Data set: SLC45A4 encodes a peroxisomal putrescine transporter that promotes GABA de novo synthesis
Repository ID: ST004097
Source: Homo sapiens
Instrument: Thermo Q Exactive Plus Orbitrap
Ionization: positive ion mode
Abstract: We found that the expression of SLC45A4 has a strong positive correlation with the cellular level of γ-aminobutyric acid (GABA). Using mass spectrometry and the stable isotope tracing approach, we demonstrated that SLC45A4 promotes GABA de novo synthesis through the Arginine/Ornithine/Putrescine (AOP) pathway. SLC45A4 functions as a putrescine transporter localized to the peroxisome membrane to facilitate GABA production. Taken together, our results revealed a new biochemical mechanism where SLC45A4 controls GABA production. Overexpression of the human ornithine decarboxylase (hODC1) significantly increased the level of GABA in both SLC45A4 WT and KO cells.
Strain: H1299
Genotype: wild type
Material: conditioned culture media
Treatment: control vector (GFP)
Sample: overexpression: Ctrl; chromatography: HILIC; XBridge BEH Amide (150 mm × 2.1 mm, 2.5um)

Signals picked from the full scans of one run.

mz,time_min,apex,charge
614.939,5.12,3.4e5,1
215.126,5.22,3.1e5,-
181.994,5.26,3.2e5,-
182.081,5.26,2.1e6,1
388.255,5.29,3.7e5,1
217.105,5.35,6.2e5,-
200.005,5.40,6.4e5,-
173.079,5.40,5.7e5,1
139.988,5.40,4.7e5,-
165.051,5.44,1.1e6,1
140.002,5.44,7.0e5,-
199.001,5.45,9.8e6,-
181.029,5.45,4.2e6,1
200.997,5.45,3.8e6,-
222.055,5.45,5.7e5,1
202.994,5.45,5.4e5,1
157.975,5.45,3.6e5,-
176.997,5.46,4.2e5,-
241.050,5.47,6.8e5,-
222.005,5.47,3.9e5,-
118.087,5.48,9.5e6,1
157.134,5.57,3.9e6,-
122.082,5.61,1.8e6,1
158.137,5.62,3.6e5,-
106.087,5.62,3.3e5,-
164.113,5.65,1.4e6,-
200.023,5.69,7.9e5,-
419.276,5.69,5.3e5,-
116.071,5.73,1.3e7,1
176.140,5.73,1.1e6,1
265.112,5.74,3.1e6,1
122.072,5.75,3.4e5,-
189.053,5.77,7.0e5,1
203.223,5.78,2.0e6,-
160.902,5.78,6.2e5,-
136.940,5.78,4.7e6,1
94.930,5.78,1.3e6,-
176.876,5.78,9.5e5,-
120.967,5.78,7.4e5,-
79.990,5.78,5.1e5,-
234.917,5.78,4.5e5,-
218.943,5.78,3.7e5,-
233.079,5.79,9.8e5,1
277.105,5.79,4.6e5,1
237.979,5.79,3.0e5,-
399.178,5.79,1.4e6,-
156.042,5.80,5.7e5,-
194.855,5.80,4.0e5,-
129.139,5.86,7.5e5,-
112.113,5.86,3.3e5,-
315.018,5.86,7.6e5,1
224.018,5.87,5.7e5,-
274.039,5.87,3.2e5,-
299.044,5.89,8.5e5,1
247.167,5.89,7.3e5,1
240.110,5.90,3.7e6,1
280.063,5.90,3.5e5,-
239.106,5.91,4.5e7,-
277.062,5.91,4.5e7,1
241.102,5.91,2.0e6,-
477.205,5.91,1.5e6,1
515.162,5.91,1.0e6,1
326.150,5.92,3.4e5,-
153.206,5.92,3.3e5,-
298.155,5.93,6.1e6,1
499.188,5.93,9.9e5,-
533.125,5.93,4.2e5,1
194.118,5.93,3.7e5,-
297.159,5.94,6.7e6,1
571.933,5.94,1.2e6,1
175.001,5.94,1.1e6,-
554.906,5.94,1.1e6,1
154.073,5.94,8.9e5,1
302.115,5.94,7.3e5,1
419.276,5.94,6.3e5,1
261.088,5.94,1.6e7,1
114.103,5.96,4.1e5,-
283.070,5.96,3.8e5,-
208.044,5.99,7.0e5,-
279.039,6.00,3.5e5,1
115.087,6.01,5.9e5,-
122.082,6.01,1.0e6,-
150.179,6.10,9.3e5,-
151.197,6.10,7.7e5,-
146.165,6.11,1.2e7,1
152.203,6.11,4.2e6,1
147.169,6.11,9.6e5,-
222.005,6.11,1.2e6,1
180.979,6.11,3.4e5,-
168.946,6.12,9.6e5,-
262.982,6.13,1.3e6,-
337.105,6.13,7.8e5,-
219.110,6.13,5.5e5,-
318.900,6.13,4.6e5,-
296.918,6.13,4.6e5,-
274.911,6.13,3.5e5,-
247.004,6.13,3.5e5,-
362.957,6.13,1.3e6,-
344.985,6.13,1.1e6,1
365.136,6.13,9.7e5,1
